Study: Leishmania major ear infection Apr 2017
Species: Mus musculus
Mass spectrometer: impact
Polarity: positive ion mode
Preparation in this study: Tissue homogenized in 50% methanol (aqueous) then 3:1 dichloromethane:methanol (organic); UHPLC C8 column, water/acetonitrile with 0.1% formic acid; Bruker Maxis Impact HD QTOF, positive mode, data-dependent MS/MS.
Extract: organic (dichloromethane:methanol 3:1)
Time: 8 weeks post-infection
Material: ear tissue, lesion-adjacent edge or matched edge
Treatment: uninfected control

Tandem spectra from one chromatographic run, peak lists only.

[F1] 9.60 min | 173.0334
x=79.005 y=17
x=84.968 y=11
x=88.022 y=15
x=97.015 y=18
x=99.011 y=64
x=102.956 y=11
x=102.978 y=27
x=107.952 y=24
x=108.993 y=11
x=114.958 y=13
x=122.024 y=100
x=125.971 y=21
x=127.006 y=13
x=130.972 y=25
x=131.081 y=16
x=148.979 y=24
x=149.943 y=16
x=150.021 y=49

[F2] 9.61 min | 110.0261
x=78.006 y=8
x=86.014 y=3
x=87.011 y=100
x=88.012 y=4
x=90.954 y=6
x=95.019 y=3
x=96.016 y=78
x=97.016 y=4
x=99.953 y=7
x=105.022 y=12
x=106.022 y=6

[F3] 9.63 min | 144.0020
x=83.983 y=6
x=84.088 y=6
x=84.967 y=100
x=89.001 y=6
x=97.015 y=18
x=99.008 y=18
x=102.977 y=19
x=105.959 y=7
x=110.021 y=8
x=116.976 y=8
x=118.029 y=9
x=120.030 y=9
x=120.987 y=20
x=121.972 y=61
x=122.024 y=12
x=131.962 y=8
x=137.968 y=10
x=138.995 y=10

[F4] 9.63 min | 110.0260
x=78.006 y=9
x=86.014 y=4
x=87.012 y=100
x=90.954 y=5
x=95.019 y=3
x=96.017 y=82
x=99.953 y=7
x=105.021 y=9

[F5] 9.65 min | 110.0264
x=78.006 y=8
x=86.014 y=5
x=87.011 y=100
x=88.011 y=5
x=88.031 y=3
x=90.955 y=8
x=95.018 y=3
x=96.016 y=86
x=97.019 y=7
x=99.955 y=6
x=105.021 y=11
x=106.022 y=5

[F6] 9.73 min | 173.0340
x=79.005 y=15
x=81.000 y=23
x=84.966 y=100
x=89.932 y=9
x=99.015 y=29
x=103.979 y=14
x=108.918 y=10
x=113.967 y=18
x=122.024 y=50
x=124.087 y=10
x=125.966 y=15
x=127.003 y=15
x=130.972 y=14
x=142.927 y=10
x=148.981 y=20
x=150.019 y=36
x=163.065 y=16
x=164.976 y=11

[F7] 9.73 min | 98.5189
x=78.991 y=4
x=86.016 y=5
x=87.013 y=37
x=90.952 y=21
x=94.012 y=5
x=96.017 y=100
x=97.012 y=5

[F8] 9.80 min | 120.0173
x=78.992 y=41
x=90.906 y=6
x=93.077 y=5
x=95.060 y=13
x=97.003 y=100
x=97.961 y=6
x=106.942 y=7
x=107.021 y=10
x=113.974 y=11
x=115.014 y=16

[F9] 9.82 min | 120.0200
x=78.992 y=30
x=79.059 y=9
x=84.963 y=8
x=89.968 y=13
x=90.952 y=4
x=91.060 y=10
x=97.002 y=100
x=98.031 y=14
x=102.084 y=7
x=115.011 y=27

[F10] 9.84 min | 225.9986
x=84.970 y=17
x=90.955 y=38
x=113.973 y=13
x=116.978 y=23
x=117.986 y=20
x=118.945 y=22
x=127.981 y=18
x=128.957 y=15
x=131.977 y=28
x=136.958 y=15
x=140.963 y=13
x=153.961 y=14
x=156.980 y=29
x=163.940 y=13
x=166.963 y=19
x=174.991 y=100
x=181.958 y=16
x=184.972 y=48

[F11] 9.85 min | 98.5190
x=78.006 y=15
x=87.011 y=100
x=87.101 y=6
x=88.013 y=7
x=90.955 y=55
x=95.009 y=3
x=96.016 y=72
x=97.016 y=11

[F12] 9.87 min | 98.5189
x=76.940 y=3
x=77.998 y=5
x=81.001 y=4
x=83.063 y=2
x=84.008 y=4
x=86.016 y=5
x=87.011 y=100
x=88.013 y=4
x=88.960 y=3
x=90.954 y=35
x=92.955 y=4
x=94.015 y=6
x=95.016 y=4
x=95.948 y=2
x=96.016 y=52
x=96.041 y=2
x=97.015 y=13

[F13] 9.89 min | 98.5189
x=74.946 y=4
x=75.006 y=3
x=84.011 y=3
x=86.013 y=4
x=87.012 y=81
x=88.013 y=8
x=88.958 y=3
x=90.954 y=26
x=93.015 y=4
x=96.016 y=100
x=97.019 y=9

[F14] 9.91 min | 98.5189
x=74.958 y=4
x=75.006 y=4
x=79.023 y=4
x=85.992 y=3
x=87.012 y=87
x=87.059 y=4
x=88.010 y=5
x=89.008 y=5
x=90.955 y=47
x=91.956 y=4
x=92.951 y=4
x=94.999 y=4
x=95.021 y=3
x=96.016 y=100
x=96.122 y=2
x=97.000 y=4
x=97.014 y=4

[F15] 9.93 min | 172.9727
x=78.994 y=14
x=81.006 y=13
x=84.967 y=100
x=89.947 y=21
x=91.005 y=14
x=97.000 y=10
x=99.005 y=18
x=102.979 y=27
x=107.955 y=17
x=113.971 y=17
x=120.987 y=10
x=122.025 y=50
x=128.976 y=11
x=132.011 y=12
x=142.991 y=12
x=148.982 y=14
x=150.016 y=21
x=156.965 y=17

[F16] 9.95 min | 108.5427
x=75.007 y=8
x=76.005 y=11
x=86.012 y=23
x=87.012 y=100
x=95.020 y=7
x=96.016 y=91
x=96.937 y=4
x=97.016 y=8
x=97.939 y=5
x=104.003 y=7
x=105.021 y=8
x=106.022 y=8

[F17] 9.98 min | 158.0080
x=79.005 y=64
x=89.949 y=9
x=90.953 y=35
x=97.014 y=100
x=97.974 y=9
x=106.999 y=44
x=107.955 y=15
x=108.966 y=24
x=113.971 y=20
x=116.983 y=25
x=118.948 y=12
x=125.008 y=49
x=131.984 y=8
x=133.984 y=28
x=134.948 y=15
x=136.959 y=15
x=142.990 y=55
x=152.970 y=9

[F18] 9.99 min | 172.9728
x=84.967 y=100
x=89.947 y=10
x=93.005 y=12
x=97.005 y=13
x=99.010 y=28
x=102.979 y=14
x=104.018 y=19
x=117.018 y=11
x=118.986 y=13
x=120.957 y=11
x=122.026 y=25
x=130.978 y=11
x=132.008 y=23
x=133.984 y=21
x=142.991 y=19
x=145.082 y=13
x=150.020 y=29
x=162.978 y=17

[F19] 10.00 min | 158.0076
x=74.960 y=12
x=79.005 y=100
x=87.013 y=14
x=88.999 y=24
x=90.953 y=22
x=97.014 y=84
x=106.974 y=22
x=106.998 y=73
x=108.964 y=24
x=115.989 y=18
x=117.941 y=21
x=118.949 y=17
x=125.009 y=53
x=133.987 y=41
x=138.961 y=17
x=142.989 y=65
x=152.959 y=15
x=153.955 y=17

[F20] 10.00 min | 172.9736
x=79.010 y=13
x=84.967 y=100
x=88.021 y=16
x=90.911 y=9
x=90.949 y=10
x=96.943 y=8
x=96.999 y=10
x=99.010 y=22
x=102.979 y=14
x=104.014 y=13
x=107.960 y=10
x=115.974 y=9
x=122.025 y=34
x=127.001 y=8
x=131.936 y=10
x=149.962 y=10
x=150.019 y=22
x=170.968 y=10

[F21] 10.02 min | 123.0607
x=78.045 y=9
x=80.058 y=49
x=80.989 y=7
x=81.057 y=17
x=86.025 y=9
x=88.026 y=12
x=97.051 y=12
x=98.996 y=7
x=99.955 y=7
x=104.000 y=8
x=104.063 y=11
x=105.074 y=10
x=106.056 y=8
x=107.998 y=13
x=108.967 y=18
x=117.968 y=7
x=119.066 y=10
x=123.062 y=100

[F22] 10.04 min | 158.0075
x=74.941 y=10
x=79.004 y=55
x=90.955 y=42
x=92.954 y=10
x=97.014 y=100
x=100.949 y=13
x=106.999 y=27
x=107.957 y=9
x=108.964 y=11
x=113.971 y=15
x=116.982 y=17
x=124.981 y=21
x=125.008 y=47
x=133.986 y=22
x=136.955 y=8
x=140.965 y=9
x=142.990 y=98
x=143.988 y=14

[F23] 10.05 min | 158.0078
x=79.004 y=46
x=89.001 y=12
x=90.955 y=43
x=97.014 y=88
x=97.975 y=22
x=106.997 y=14
x=108.965 y=17
x=113.969 y=24
x=116.981 y=20
x=117.942 y=10
x=124.979 y=14
x=125.008 y=84
x=129.985 y=14
x=131.978 y=20
x=133.985 y=47
x=142.990 y=100
x=146.967 y=10
x=153.000 y=12

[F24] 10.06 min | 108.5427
x=87.012 y=100
x=88.956 y=7
x=90.955 y=10
x=93.014 y=11
x=95.019 y=10
x=96.015 y=44
x=99.954 y=7
x=104.003 y=28
x=105.010 y=8

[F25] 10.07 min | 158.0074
x=79.004 y=65
x=88.998 y=9
x=89.947 y=10
x=90.954 y=36
x=97.014 y=80
x=97.975 y=12
x=106.998 y=17
x=107.956 y=13
x=108.961 y=12
x=113.970 y=13
x=114.156 y=10
x=116.983 y=15
x=118.950 y=15
x=125.008 y=44
x=125.966 y=11
x=133.986 y=62
x=136.959 y=15
x=142.991 y=100

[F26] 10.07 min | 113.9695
x=90.955 y=100
x=93.029 y=6
x=95.036 y=5
x=100.953 y=17
x=108.965 y=46
x=113.969 y=7

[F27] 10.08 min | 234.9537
x=103.061 y=13
x=167.924 y=14
x=168.927 y=27
x=169.935 y=44
x=183.892 y=12
x=183.913 y=29
x=185.932 y=17
x=186.940 y=34
x=192.946 y=12
x=201.926 y=53
x=202.958 y=13
x=203.942 y=46
x=204.953 y=30
x=212.972 y=23
x=213.932 y=21
x=216.940 y=26
x=217.944 y=14
x=234.952 y=100

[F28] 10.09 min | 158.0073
x=74.961 y=11
x=79.004 y=59
x=88.961 y=12
x=90.955 y=47
x=97.015 y=100
x=97.977 y=15
x=104.002 y=12
x=106.968 y=14
x=106.998 y=55
x=107.959 y=13
x=108.965 y=18
x=116.988 y=15
x=125.007 y=48
x=131.980 y=14
x=133.985 y=41
x=134.990 y=12
x=136.958 y=14
x=142.991 y=59

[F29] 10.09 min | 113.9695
x=74.936 y=4
x=79.060 y=4
x=86.065 y=3
x=90.954 y=100
x=91.956 y=8
x=92.957 y=4
x=100.948 y=27
x=106.972 y=7
x=108.946 y=7
x=108.964 y=19
x=109.022 y=10
x=110.980 y=4
x=113.971 y=8

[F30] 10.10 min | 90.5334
x=75.502 y=12
x=76.523 y=100
x=85.528 y=46
x=86.027 y=17
x=87.854 y=10
x=88.030 y=19

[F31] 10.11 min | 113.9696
x=79.006 y=3
x=80.973 y=4
x=90.954 y=100
x=91.955 y=5
x=96.012 y=4
x=99.953 y=3
x=100.012 y=4
x=100.949 y=21
x=108.965 y=38
x=110.147 y=5
x=110.969 y=5
x=113.969 y=6

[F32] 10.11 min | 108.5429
x=76.988 y=10
x=77.008 y=10
x=78.007 y=12
x=81.986 y=8
x=84.008 y=8
x=86.015 y=10
x=86.991 y=10
x=87.012 y=100
x=95.020 y=8
x=96.017 y=81
x=97.014 y=9
x=97.035 y=13
x=103.991 y=17
x=104.005 y=34
x=105.021 y=15

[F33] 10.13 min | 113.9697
x=79.007 y=4
x=90.934 y=4
x=90.955 y=100
x=92.956 y=3
x=93.027 y=4
x=95.057 y=4
x=97.976 y=3
x=100.951 y=16
x=108.963 y=26
x=110.958 y=3
x=113.968 y=12

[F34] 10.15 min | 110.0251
x=78.005 y=6
x=83.003 y=3
x=84.009 y=3
x=87.011 y=79
x=88.012 y=2
x=88.030 y=2
x=90.954 y=4
x=96.016 y=100
x=97.014 y=5
x=99.019 y=3
x=99.957 y=4
x=104.002 y=5
x=104.993 y=3
x=105.022 y=9
x=106.023 y=5
x=106.968 y=3

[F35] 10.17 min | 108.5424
x=78.005 y=54
x=80.041 y=11
x=86.012 y=27
x=87.010 y=100
x=88.010 y=16
x=95.021 y=24
x=96.017 y=80
x=96.132 y=8
x=97.862 y=13
x=99.956 y=17
x=104.001 y=28
x=105.014 y=12

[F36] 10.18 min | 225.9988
x=84.968 y=10
x=88.961 y=11
x=90.954 y=8
x=97.973 y=11
x=113.968 y=11
x=117.984 y=9
x=118.949 y=29
x=120.960 y=8
x=128.955 y=7
x=136.958 y=23
x=138.964 y=16
x=156.980 y=31
x=157.981 y=7
x=158.996 y=7
x=163.946 y=19
x=174.988 y=100
x=184.974 y=52
x=185.925 y=8

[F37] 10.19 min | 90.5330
x=75.499 y=8
x=76.524 y=48
x=85.527 y=100
x=87.010 y=35
x=88.031 y=53

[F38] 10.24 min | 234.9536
x=139.963 y=8
x=160.000 y=7
x=160.980 y=7
x=169.938 y=18
x=170.942 y=19
x=174.992 y=9
x=183.919 y=15
x=184.973 y=22
x=186.937 y=16
x=188.929 y=9
x=201.922 y=6
x=201.947 y=9
x=203.945 y=23
x=213.928 y=15
x=216.940 y=10
x=219.932 y=15
x=231.936 y=9
x=234.956 y=100

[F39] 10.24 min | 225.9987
x=74.959 y=12
x=84.956 y=12
x=84.969 y=15
x=90.955 y=35
x=97.975 y=21
x=105.942 y=16
x=113.974 y=25
x=116.977 y=23
x=118.949 y=20
x=120.960 y=14
x=136.957 y=39
x=138.968 y=13
x=163.943 y=15
x=174.990 y=100
x=175.995 y=17
x=184.974 y=86
x=192.913 y=12
x=207.994 y=19

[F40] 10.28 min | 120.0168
x=78.991 y=24
x=97.002 y=100
x=98.997 y=9
x=105.050 y=8
x=105.995 y=10
x=114.007 y=10
x=114.844 y=3
x=115.011 y=45

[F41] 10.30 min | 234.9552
x=161.969 y=26
x=167.916 y=35
x=168.928 y=100
x=168.990 y=28
x=169.936 y=77
x=174.989 y=39
x=177.891 y=26
x=178.927 y=31
x=179.933 y=34
x=183.915 y=36
x=198.939 y=38
x=200.945 y=30
x=201.927 y=43
x=203.942 y=92
x=204.950 y=33
x=213.923 y=37
x=216.943 y=77
x=219.936 y=41

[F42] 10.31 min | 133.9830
x=77.028 y=20
x=79.004 y=100
x=90.953 y=24
x=97.000 y=53
x=107.001 y=33
x=115.973 y=35
x=124.976 y=35
x=125.961 y=29
x=133.983 y=95

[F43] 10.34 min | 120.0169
x=78.992 y=44
x=84.968 y=7
x=97.002 y=100
x=97.998 y=19
x=98.997 y=20
x=105.077 y=5
x=108.965 y=9
x=115.011 y=28

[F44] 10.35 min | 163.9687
x=84.966 y=12
x=85.972 y=12
x=95.016 y=11
x=97.000 y=16
x=108.964 y=11
x=109.029 y=13
x=113.006 y=10
x=118.941 y=12
x=125.007 y=12
x=133.982 y=35
x=134.949 y=13
x=142.959 y=17
x=142.992 y=100
x=143.990 y=29
x=148.972 y=11
x=150.003 y=12
x=157.977 y=14
x=160.843 y=12

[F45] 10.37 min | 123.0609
x=78.042 y=9
x=79.006 y=7
x=79.043 y=5
x=80.058 y=75
x=82.033 y=9
x=86.034 y=13
x=95.069 y=6
x=96.055 y=7
x=96.998 y=9
x=98.946 y=5
x=99.952 y=17
x=105.079 y=7
x=105.935 y=8
x=108.965 y=7
x=115.025 y=10
x=117.968 y=6
x=123.061 y=100

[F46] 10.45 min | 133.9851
x=74.945 y=25
x=92.952 y=29
x=95.019 y=48
x=96.014 y=47
x=115.010 y=42
x=115.968 y=22
x=116.936 y=100
x=119.023 y=53
x=123.970 y=31
x=131.974 y=42
x=133.987 y=60

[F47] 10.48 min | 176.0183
x=79.001 y=73
x=84.967 y=84
x=86.010 y=81
x=87.048 y=35
x=95.016 y=78
x=97.015 y=65
x=106.998 y=42
x=116.940 y=42
x=116.982 y=87
x=117.944 y=35
x=128.960 y=97
x=130.054 y=49
x=138.957 y=39
x=152.959 y=100
x=156.969 y=71
x=165.965 y=57
x=170.968 y=56
x=172.974 y=39

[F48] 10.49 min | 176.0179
x=84.965 y=54
x=97.016 y=100
x=103.956 y=26
x=107.000 y=39
x=108.964 y=36
x=125.008 y=82
x=126.961 y=22
x=135.987 y=36
x=138.954 y=36
x=142.072 y=24
x=151.963 y=22
x=156.986 y=26
x=157.992 y=22
x=158.978 y=47
x=159.972 y=31
x=160.076 y=25
x=165.976 y=30
x=170.965 y=46

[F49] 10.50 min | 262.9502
x=84.967 y=21
x=102.975 y=12
x=154.942 y=7
x=168.931 y=7
x=186.924 y=8
x=193.947 y=7
x=198.907 y=7
x=216.978 y=7
x=221.983 y=10
x=228.924 y=8
x=231.916 y=8
x=234.955 y=100
x=236.955 y=7
x=244.937 y=18
x=245.903 y=11
x=252.968 y=29
x=260.921 y=7
x=262.950 y=21
